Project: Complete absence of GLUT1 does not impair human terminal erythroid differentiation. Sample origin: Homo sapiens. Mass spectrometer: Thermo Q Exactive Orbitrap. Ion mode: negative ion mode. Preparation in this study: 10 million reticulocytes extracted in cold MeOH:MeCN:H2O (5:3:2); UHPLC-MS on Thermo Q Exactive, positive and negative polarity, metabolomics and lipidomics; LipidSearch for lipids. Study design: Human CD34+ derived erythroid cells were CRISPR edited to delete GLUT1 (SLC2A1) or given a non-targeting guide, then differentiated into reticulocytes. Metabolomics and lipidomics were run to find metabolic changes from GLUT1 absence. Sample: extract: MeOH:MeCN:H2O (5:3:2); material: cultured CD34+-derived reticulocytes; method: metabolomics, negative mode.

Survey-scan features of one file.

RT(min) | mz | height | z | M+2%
3.74 | 142.050 | 4.0e4 | - | -
3.74 | 201.112 | 3.9e4 | - | -
3.74 | 241.056 | 3.5e4 | - | -
3.74 | 540.330 | 3.1e4 | - | -
3.74 | 225.025 | 2.9e4 | - | -
3.74 | 101.059 | 2.9e4 | - | -
3.74 | 159.029 | 2.6e4 | - | -
3.74 | 185.081 | 2.6e4 | - | -
3.74 | 163.060 | 2.3e4 | - | -
3.74 | 175.060 | 2.3e4 | - | -
3.74 | 87.044 | 2.3e4 | - | -
3.74 | 114.055 | 2.2e4 | - | -
3.74 | 804.612 | 2.1e4 | - | -
3.74 | 112.002 | 1.6e4 | - | -
3.74 | 144.044 | 1.4e4 | - | -
3.74 | 150.001 | 1.1e4 | - | -
3.75 | 115.039 | 6.1e4 | - | -
3.75 | 129.054 | 6.1e4 | - | -
3.75 | 172.993 | 5.5e4 | - | -
3.75 | 236.971 | 4.9e4 | - | -
3.75 | 240.058 | 4.7e4 | - | -
3.75 | 166.039 | 4.7e4 | - | -
3.75 | 121.943 | 4.3e4 | - | -
3.75 | 297.047 | 4.0e4 | - | -
3.75 | 185.060 | 3.8e4 | - | -
3.75 | 176.894 | 3.8e4 | - | -
3.75 | 554.346 | 3.7e4 | - | -
3.75 | 131.070 | 3.4e4 | - | -
3.75 | 461.116 | 3.1e4 | - | -
3.75 | 174.886 | 2.8e4 | - | -
3.75 | 236.992 | 2.6e4 | - | -
3.75 | 104.952 | 2.4e4 | - | -
3.75 | 314.077 | 2.3e4 | - | -
3.75 | 192.958 | 2.3e4 | - | -
3.75 | 201.905 | 2.3e4 | - | -
3.75 | 153.867 | 2.2e4 | - | -
3.75 | 118.028 | 2.2e4 | - | -
3.75 | 147.019 | 2.2e4 | - | -
3.75 | 145.086 | 2.1e4 | - | -
3.75 | 96.007 | 1.8e4 | - | -
3.75 | 315.181 | 1.8e4 | - | -
3.75 | 257.139 | 1.6e4 | - | -
3.76 | 157.086 | 6.4e4 | - | -
3.76 | 183.044 | 6.1e4 | - | -
3.76 | 116.971 | 5.9e4 | - | -
3.76 | 234.920 | 5.7e4 | - | -
3.76 | 88.039 | 5.5e4 | - | -
3.76 | 199.169 | 5.4e4 | - | -
3.76 | 212.926 | 4.2e4 | - | -
3.76 | 190.014 | 3.6e4 | - | -
3.76 | 142.974 | 3.0e4 | - | -
3.76 | 161.034 | 3.0e4 | - | -
3.76 | 173.117 | 2.8e4 | - | -
3.76 | 148.990 | 2.6e4 | - | -
3.76 | 129.018 | 2.4e4 | - | -
3.76 | 243.160 | 2.2e4 | - | -
3.76 | 185.154 | 2.1e4 | - | -
3.76 | 100.002 | 1.7e4 | - | -
3.76 | 159.101 | 1.7e4 | - | -
3.76 | 119.033 | 1.6e4 | - | -
3.76 | 110.023 | 1.5e4 | - | -
3.76 | 100.966 | 6.0e4 | - | -
3.76 | 482.254 | 5.3e4 | 2 | -
3.76 | 130.086 | 4.7e4 | - | -
3.76 | 131.016 | 4.6e4 | - | -
3.76 | 226.942 | 4.1e4 | - | -
3.76 | 241.907 | 3.9e4 | - | -
3.76 | 179.943 | 3.6e4 | - | -
3.76 | 242.176 | 3.1e4 | - | -
3.76 | 127.896 | 2.4e4 | - | -
3.76 | 261.025 | 2.2e4 | - | -
3.76 | 122.022 | 2.1e4 | - | -
3.76 | 163.002 | 2.1e4 | - | -
3.76 | 118.968 | 2.0e4 | - | -
3.76 | 103.039 | 1.8e4 | - | -
3.76 | 299.878 | 1.5e4 | - | -
3.76 | 130.094 | 1.4e4 | - | -
3.76 | 110.897 | 1.4e4 | - | -
3.76 | 264.908 | 1.4e4 | - | -
3.77 | 416.814 | 6.5e4 | 1 | 104
3.77 | 85.006 | 6.1e4 | - | -
3.77 | 103.002 | 6.1e4 | - | -
3.77 | 156.942 | 5.9e4 | - | -
3.77 | 98.954 | 5.6e4 | - | -
3.77 | 199.896 | 5.6e4 | - | -
3.77 | 125.899 | 5.5e4 | - | -
3.77 | 155.000 | 5.5e4 | - | -
3.77 | 201.948 | 5.4e4 | - | -
3.77 | 358.844 | 5.2e4 | - | -
3.77 | 154.917 | 5.1e4 | - | -
3.77 | 301.907 | 5.1e4 | - | -
3.77 | 380.847 | 5.0e4 | - | -
3.77 | 436.820 | 4.4e4 | - | -
3.77 | 204.941 | 4.2e4 | - | -
3.77 | 438.817 | 3.8e4 | - | -
3.77 | 144.973 | 3.7e4 | - | -
3.77 | 78.964 | 3.6e4 | - | -
3.77 | 216.909 | 3.4e4 | - | -
3.77 | 381.880 | 3.3e4 | - | -
3.77 | 141.981 | 2.8e4 | - | -
3.77 | 185.117 | 2.7e4 | - | -
3.77 | 315.893 | 2.7e4 | - | -
3.77 | 224.947 | 2.6e4 | - | -
3.77 | 203.944 | 2.3e4 | - | -
3.77 | 342.885 | 2.2e4 | - | -
3.77 | 74.023 | 2.1e4 | - | -
3.77 | 282.918 | 2.1e4 | - | -
3.77 | 199.133 | 2.0e4 | - | -
3.77 | 283.918 | 2.0e4 | - | -
3.77 | 115.002 | 2.0e4 | - | -
3.77 | 256.922 | 1.8e4 | - | -
3.77 | 143.977 | 1.5e4 | - | -
3.77 | 155.946 | 1.5e4 | - | -
3.77 | 103.955 | 1.4e4 | - | -
3.77 | 147.945 | 1.4e4 | - | -
3.77 | 105.018 | 1.3e4 | - | -
3.77 | 138.931 | 1.1e4 | - | -
3.77 | 275.168 | 9.8e3 | - | -
3.78 | 292.899 | 6.0e4 | - | -
3.78 | 376.856 | 5.4e4 | 1 | 109
3.78 | 317.922 | 4.6e4 | - | -
3.78 | 124.967 | 4.2e4 | - | -
3.78 | 376.226 | 4.1e4 | - | -
3.78 | 164.888 | 3.9e4 | - | -
3.78 | 118.941 | 3.6e4 | - | -
3.78 | 240.077 | 3.1e4 | - | -
3.78 | 299.099 | 3.0e4 | - | -
3.78 | 231.175 | 2.8e4 | - | -
3.78 | 296.883 | 2.6e4 | - | -
3.78 | 161.888 | 2.6e4 | - | -
3.78 | 177.948 | 2.6e4 | - | -
3.78 | 162.887 | 2.4e4 | - | -
3.78 | 319.918 | 2.3e4 | - | -
3.78 | 306.076 | 2.1e4 | - | -
3.78 | 99.970 | 2.0e4 | - | -
3.78 | 132.029 | 2.0e4 | - | -
3.78 | 156.996 | 2.0e4 | - | -
3.78 | 265.148 | 1.9e4 | - | -
3.78 | 274.888 | 1.9e4 | - | -
3.78 | 254.961 | 1.7e4 | - | -
3.78 | 158.889 | 1.6e4 | - | -
3.78 | 160.888 | 1.6e4 | - | -
3.78 | 144.110 | 1.5e4 | - | -
3.78 | 220.955 | 1.5e4 | - | -
3.78 | 177.859 | 1.4e4 | - | -
3.78 | 140.985 | 1.3e4 | - | -
3.78 | 352.856 | 4.8e4 | 1 | -
3.78 | 314.894 | 3.3e4 | - | -
3.78 | 374.860 | 2.5e4 | - | -
3.78 | 133.013 | 2.4e4 | - | -
3.78 | 338.795 | 2.2e4 | - | -
3.78 | 337.796 | 1.9e4 | - | -
3.78 | 134.914 | 1.7e4 | - | -
3.78 | 334.797 | 1.5e4 | - | -
3.78 | 166.890 | 1.4e4 | - | -
3.78 | 434.825 | 1.4e4 | - | -
3.78 | 339.796 | 1.3e4 | - | -
3.78 | 294.887 | 1.3e4 | - | -
3.78 | 242.866 | 1.2e4 | - | -
3.78 | 842.554 | 1.1e4 | - | -
3.78 | 616.471 | 1.0e4 | - | -
3.78 | 132.945 | 9.5e3 | - | -
3.78 | 246.952 | 9.4e3 | - | -
3.79 | 156.894 | 6.3e4 | - | -
3.79 | 158.892 | 4.4e4 | - | -
3.79 | 161.893 | 4.0e4 | - | -
3.79 | 763.560 | 3.4e4 | - | -
3.79 | 95.979 | 2.3e4 | - | -
3.79 | 140.982 | 2.3e4 | - | -
3.79 | 263.475 | 1.6e4 | - | -
3.79 | 306.857 | 1.2e4 | - | -
3.79 | 342.798 | 1.1e4 | - | -
3.79 | 270.935 | 9.8e3 | - | -
3.79 | 254.926 | 9.0e3 | - | -
3.79 | 101.979 | 6.7e3 | - | -
3.80 | 164.894 | 4.2e4 | - | -
3.80 | 340.796 | 2.6e4 | - | -
3.80 | 214.859 | 1.9e4 | - | -
3.80 | 312.856 | 1.3e4 | - | -
3.80 | 310.855 | 1.2e4 | - | -
3.80 | 336.795 | 8.6e3 | - | -
3.80 | 587.979 | 8.3e3 | - | -
3.81 | 505.988 | 4.9e4 | 1 | -
3.81 | 426.022 | 3.5e4 | - | -
3.81 | 299.044 | 2.7e4 | - | -
3.81 | 173.956 | 2.4e4 | - | -
3.81 | 346.056 | 1.9e4 | - | -
3.81 | 240.081 | 1.4e4 | - | -
3.81 | 478.166 | 1.4e4 | - | -
3.81 | 260.917 | 1.3e4 | - | -
3.81 | 330.919 | 1.2e4 | - | -
3.81 | 241.870 | 9.7e3 | - | -
3.81 | 309.856 | 8.8e3 | - | -
3.81 | 469.746 | 7.7e3 | - | -
3.81 | 77.968 | 5.7e3 | - | -
3.82 | 138.909 | 4.4e4 | - | -
3.82 | 258.921 | 4.0e4 | - | -
3.82 | 112.039 | 3.8e4 | - | -
3.82 | 354.319 | 3.6e4 | - | -
3.82 | 74.960 | 2.0e4 | - | -
